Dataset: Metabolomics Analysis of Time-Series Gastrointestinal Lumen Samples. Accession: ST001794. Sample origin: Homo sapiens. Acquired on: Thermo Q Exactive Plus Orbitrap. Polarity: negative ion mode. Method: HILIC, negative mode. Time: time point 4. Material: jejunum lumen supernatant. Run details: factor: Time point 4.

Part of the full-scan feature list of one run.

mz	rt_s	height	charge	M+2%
288.057	139	1.4e5	-	-
132.866	139	4.6e5	-	-
136.890	139	2.0e5	-	-
197.067	139	1.8e5	1	-
447.059	139	2.8e5	1	-
273.006	139	2.1e5	-	-
144.065	139	1.5e5	-	-
161.044	140	4.0e5	1	-
196.852	140	1.7e5	-	-
286.038	140	8.9e4	1	-
194.854	140	1.8e5	-	-
207.050	141	1.2e5	1	-
140.984	141	9.5e4	-	-
135.043	141	1.2e5	-	-
204.980	141	3.8e5	-	-
309.118	142	1.8e5	1	-
258.019	143	2.2e5	-	-
116.927	143	4.4e5	-	-
377.068	143	3.3e5	1	-
101.932	143	3.3e5	-	-
111.007	143	2.4e5	-	-
75.007	143	1.7e5	-	-
479.007	143	8.4e4	1	-
134.893	143	2.5e5	-	-
219.050	144	6.0e5	1	-
228.008	144	2.7e5	2	-
210.024	144	1.6e5	-	-
237.060	144	1.1e5	1	-
87.007	144	1.5e5	-	-
132.866	144	5.7e5	-	-
85.028	144	2.2e5	-	-
71.012	144	1.5e5	-	-
172.028	144	8.8e4	-	-
111.007	145	2.9e5	1	-
65.013	145	2.5e5	-	-
99.007	145	2.0e5	1	-
98.938	145	1.4e5	-	-
117.017	145	1.1e5	-	-
140.984	145	9.1e4	-	-
251.003	145	8.3e4	-	-
173.025	145	3.4e5	1	27
303.052	145	9.9e4	-	-
101.932	145	3.6e5	-	-
126.903	145	2.0e5	-	-
83.012	145	1.1e5	-	-
227.055	145	9.0e4	-	-
112.984	146	4.5e5	-	-
116.927	146	4.6e5	-	-
211.046	146	1.5e5	1	-
185.044	146	1.0e5	-	-
253.070	146	9.0e4	-	-
112.984	146	4.4e5	-	-
129.054	146	1.9e5	-	-
65.013	147	2.6e5	-	-
84.007	147	1.8e5	-	-
127.038	147	9.4e4	-	-
171.011	147	1.4e5	1	-
87.007	149	1.0e5	-	-
61.987	149	6.6e5	-	-
112.984	149	4.0e5	-	-
131.033	149	1.3e5	-	-
89.023	150	4.3e5	-	-
116.927	150	4.1e5	-	-
207.050	150	2.9e5	1	-
197.021	150	1.8e5	1	34
131.033	150	1.7e5	-	-
101.932	151	3.1e5	-	-
266.017	151	9.2e4	2	-
129.054	151	1.8e5	-	-
116.919	152	1.5e5	-	-
123.043	152	1.1e5	-	-
468.287	152	9.5e4	1	34
84.007	152	1.9e5	-	-
202.107	152	1.0e5	-	-
197.807	152	1.6e5	-	-
199.804	152	8.4e4	-	-
108.020	153	2.4e5	1	5
129.054	153	2.2e5	1	-
123.043	153	1.5e5	1	-
309.118	153	1.0e5	1	-
167.033	153	2.8e5	-	-
195.809	153	1.3e5	-	-
112.984	154	4.0e5	-	-
239.055	154	1.4e5	-	-
111.018	155	2.6e5	1	-
116.919	155	1.7e5	-	-
116.927	155	4.2e5	-	-
158.081	155	1.6e5	1	-
159.028	155	9.1e4	-	-
111.018	155	2.6e5	1	-
206.081	155	9.3e4	-	-
101.932	156	3.0e5	-	-
65.013	156	2.7e5	-	-
132.866	156	5.4e5	-	-
173.044	156	8.6e4	-	-
116.927	157	4.4e5	-	-
89.023	157	4.3e5	-	-
132.866	157	5.6e5	-	-
209.021	158	4.0e5	-	-
84.007	158	2.0e5	-	-
211.018	158	1.4e5	-	-
129.054	159	1.7e5	-	-
111.007	159	1.2e5	-	-
253.092	159	9.0e4	-	-
126.903	159	1.5e5	-	-
116.927	161	4.3e5	-	-
112.984	161	4.3e5	-	-
111.007	161	1.4e5	-	-
187.060	161	1.1e5	1	-
258.991	161	1.1e5	-	-
471.240	161	2.3e5	1	-
166.049	162	2.8e5	-	-
112.984	162	3.9e5	-	-
116.919	162	1.4e5	-	-
116.927	163	4.3e5	-	-
349.118	163	2.2e5	1	-
116.919	163	1.6e5	-	-
84.007	163	1.5e5	-	-
246.991	163	1.8e5	1	7
112.984	164	3.3e5	-	-
65.013	164	2.6e5	-	-
132.866	165	5.3e5	-	-
116.919	165	1.5e5	-	-
193.049	165	4.6e5	-	-
568.293	165	1.1e5	1	-
126.903	166	1.3e5	-	-
311.113	166	2.5e5	1	-
391.123	166	1.4e5	-	-
132.866	167	5.4e5	-	-
65.013	167	2.0e5	-	-
289.071	167	1.4e5	1	-
126.903	167	1.1e5	-	-
232.975	167	2.1e5	1	5
116.927	168	4.2e5	-	-
124.986	169	1.3e5	-	-
126.903	169	1.3e5	-	-
240.134	169	1.1e5	1	-
202.107	169	1.0e5	-	-
116.919	169	1.5e5	-	-
65.013	170	2.6e5	1	-
132.866	171	5.2e5	-	-
219.050	171	1.8e5	1	-
61.987	172	4.1e5	-	-
65.013	172	1.8e5	-	-
116.919	172	1.6e5	-	-
167.835	173	4.8e5	-	-
171.830	173	2.9e5	-	-
273.061	174	8.9e4	1	-
132.866	174	6.2e5	-	-
169.832	174	6.0e5	-	-
134.864	174	4.7e5	-	-
200.055	174	1.9e5	-	-
221.902	174	1.4e5	-	-
257.818	174	1.0e5	-	-
255.821	174	9.4e4	-	-
126.903	174	2.4e5	-	-
183.005	175	1.1e5	-	-
101.932	175	4.2e5	1	-
119.030	175	2.7e5	-	-
269.042	175	1.9e5	-	-
195.012	175	1.2e5	-	-
187.006	175	8.4e4	-	-
230.012	176	6.8e5	1	4
187.940	176	4.7e5	-	-
113.023	176	3.6e5	1	-
126.903	176	3.2e5	-	-
87.044	176	2.9e5	-	-
124.986	176	2.5e5	-	-
167.033	176	2.0e5	-	-
136.861	176	1.9e5	-	-
174.039	176	1.8e5	-	-
193.034	176	1.4e5	-	-
207.050	176	1.2e5	-	-
197.021	176	9.8e4	-	-
229.936	176	9.3e4	-	-
157.013	176	8.6e4	-	-
271.081	176	8.4e4	-	-
103.038	176	6.8e5	1	-
130.049	176	4.2e5	1	-
325.183	176	2.9e5	1	-
251.011	176	2.5e5	2	-
173.044	176	2.0e5	1	-
173.961	176	1.8e5	-	-
265.147	176	1.6e5	1	-
257.066	176	1.2e5	-	-
145.922	176	1.1e5	-	-
171.028	176	1.1e5	-	-
553.101	176	1.0e5	1	-
253.071	176	9.8e4	-	-
233.065	176	9.2e4	-	-
311.168	177	3.2e5	1	-
245.012	177	2.2e5	2	-
163.060	177	2.1e5	-	-
87.007	177	1.9e5	-	-
98.938	177	1.9e5	-	-
266.017	177	1.8e5	-	-
263.022	177	1.5e5	1	-
141.018	177	1.4e5	-	-
297.152	177	1.3e5	1	-
391.123	177	1.3e5	1	-
